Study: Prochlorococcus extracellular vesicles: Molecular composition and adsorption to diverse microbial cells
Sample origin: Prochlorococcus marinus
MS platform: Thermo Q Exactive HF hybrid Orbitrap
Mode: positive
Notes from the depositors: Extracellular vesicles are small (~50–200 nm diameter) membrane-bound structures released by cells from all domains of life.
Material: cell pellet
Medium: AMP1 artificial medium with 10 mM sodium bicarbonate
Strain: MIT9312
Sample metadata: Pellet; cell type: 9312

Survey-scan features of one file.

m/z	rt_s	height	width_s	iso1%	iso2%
350.053	774	9.9e4	53	-	-
309.041	774	9.2e4	62	-	-
391.094	774	9.0e4	102	-	-
284.053	774	8.4e4	15	-	-
471.141	774	8.2e4	10	-	-
439.144	774	8.2e4	9	-	-
302.064	774	7.6e4	16	-	-
143.048	775	2.5e5	110	-	-
164.093	775	9.5e4	9	-	-
223.039	776	6.0e4	83	-	-
434.187	777	1.8e5	10	-	-
115.060	777	6.0e4	7	-	-
172.072	778	6.7e4	60	-	-
82.014	779	3.0e5	116	-	-
165.064	779	1.8e5	107	-	-
142.119	780	8.0e4	13	-	-
350.018	781	8.2e4	79	-	-
332.065	781	7.2e4	9	-	-
130.123	782	1.4e5	116	-	-
367.094	782	1.4e5	94	-	-
262.103	782	1.2e5	10	-	-
166.082	782	1.1e5	96	-	-
138.027	785	1.2e5	112	-	-
143.067	785	9.2e4	93	-	-
186.160	785	7.8e4	30	-	-
588.144	786	2.1e5	8	22	-
166.046	787	1.8e5	111	-	-
610.112	787	1.2e5	9	35	-
242.020	787	8.7e4	88	-	-
164.093	788	9.4e4	9	-	-
205.082	789	1.5e5	11	-	-
238.951	789	7.2e4	69	-	-
181.052	790	6.5e4	111	-	-
152.036	792	1.6e5	114	-	-
226.021	792	1.4e5	92	-	-
167.013	792	1.2e5	113	-	-
120.973	793	1.4e5	81	-	-
125.045	794	7.9e4	109	-	-
587.453	794	5.9e4	105	-	-
271.008	795	7.9e4	92	-	-
210.097	796	1.4e5	10	-	-
112.051	797	3.3e5	67	-	-
140.004	797	8.4e4	92	-	-
182.067	798	5.7e5	14	-	-
387.055	798	1.1e5	13	-	-
346.041	798	5.7e4	14	-	-
161.999	799	9.6e4	84	-	-
189.135	800	1.2e5	41	-	-
454.961	800	1.0e5	54	47	-
186.944	800	8.9e4	65	-	-
154.072	800	5.6e4	37	-	-
221.023	801	5.4e5	85	-	-
437.997	801	1.1e5	69	-	-
195.974	801	8.8e4	81	-	-
142.054	801	7.4e4	100	-	-
279.001	801	5.9e4	61	-	-
163.033	802	3.8e5	93	-	-
239.985	802	2.4e5	79	-	-
223.987	802	1.2e5	72	-	-
237.001	802	9.4e4	86	-	-
396.970	802	6.6e4	87	-	-
438.998	802	5.5e4	86	-	-
523.896	802	5.4e4	57	-	-
237.987	803	6.2e5	81	-	-
210.072	803	6.8e4	103	-	-
233.980	803	6.6e4	79	-	-
183.028	804	5.7e5	94	-	-
124.044	804	4.3e5	120	-	-
240.022	804	2.9e5	86	-	-
238.988	804	2.4e5	79	-	-
184.075	804	1.3e5	97	-	-
193.057	804	1.2e5	109	-	-
179.997	804	7.3e4	59	-	-
179.054	804	4.8e5	236	-	-
313.000	804	4.6e5	93	-	-
201.039	804	3.7e5	94	19	-
122.007	804	3.6e5	94	-	-
269.010	804	2.4e5	93	-	-
236.953	804	1.9e5	59	-	-
222.024	804	1.6e5	60	-	-
227.018	804	1.5e5	93	-	-
181.048	804	9.7e4	108	-	-
267.976	804	8.9e4	68	-	-
221.987	804	8.2e4	78	-	-
140.067	804	8.1e4	111	-	-
303.959	804	7.9e4	59	-	-
142.052	805	1.9e5	100	-	-
155.982	805	7.8e4	92	-	-
165.030	805	6.6e4	93	-	-
241.019	806	3.2e5	81	-	-
191.066	806	8.9e4	13	-	-
207.073	806	6.9e4	96	-	-
167.061	806	5.4e4	98	-	-
154.097	807	6.4e5	4	-	-
109.076	807	6.4e5	4	-	-
130.098	807	5.8e5	4	-	-
168.113	807	5.7e5	4	-	-
145.097	807	4.9e5	4	-	-
129.102	807	4.8e5	4	-	-
131.082	807	4.6e5	4	-	-
